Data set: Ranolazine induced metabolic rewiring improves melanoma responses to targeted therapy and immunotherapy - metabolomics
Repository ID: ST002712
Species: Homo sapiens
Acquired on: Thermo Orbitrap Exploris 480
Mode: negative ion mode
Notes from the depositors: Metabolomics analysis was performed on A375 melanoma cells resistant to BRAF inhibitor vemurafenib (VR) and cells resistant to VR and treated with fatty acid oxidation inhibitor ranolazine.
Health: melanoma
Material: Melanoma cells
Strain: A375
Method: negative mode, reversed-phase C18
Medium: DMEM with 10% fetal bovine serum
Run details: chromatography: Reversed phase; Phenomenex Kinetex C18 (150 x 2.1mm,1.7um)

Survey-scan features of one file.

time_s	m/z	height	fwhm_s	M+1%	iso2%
48	545.973	3.4e5	4	-	-
48	630.960	3.3e5	5	-	-
48	639.957	3.2e5	3	-	-
48	606.971	3.1e5	3	-	-
48	786.922	3.1e5	4	44	-
48	721.959	2.7e5	4	-	-
48	868.925	2.5e5	5	-	-
48	606.941	2.1e5	2	55	-
48	647.943	2.0e5	2	-	-
48	950.928	2.0e5	3	-	-
48	428.977	2.0e5	8	-	-
48	278.986	1.8e5	8	-	-
48	614.959	1.6e5	2	-	-
48	580.468	1.5e5	3	-	-
48	662.949	1.5e5	2	-	-
48	885.964	1.4e5	3	-	-
48	808.939	1.4e5	5	-	-
48	741.957	1.4e5	3	-	-
48	397.975	1.4e5	6	-	-
48	651.937	1.3e5	4	-	-
48	775.949	1.3e5	2	-	-
48	536.933	1.1e5	4	-	-
48	599.934	1.1e5	3	-	-
48	389.291	1.1e5	6	-	-
48	816.929	1.0e5	6	-	-
48	764.919	9.5e4	5	-	-
48	884.899	8.6e4	3	-	-
48	722.461	8.5e4	1	-	-
48	742.935	8.0e4	2	-	-
48	508.964	4.8e5	7	-	-
48	673.950	3.3e5	4	-	-
48	548.957	2.5e5	6	-	-
48	142.996	2.1e5	11	-	-
48	538.964	2.1e5	4	-	-
48	854.910	1.9e5	4	-	-
48	692.939	1.9e5	4	-	-
48	618.951	1.8e5	3	-	-
48	772.907	1.8e5	6	-	-
48	826.915	1.8e5	4	-	-
48	329.988	1.8e5	8	-	-
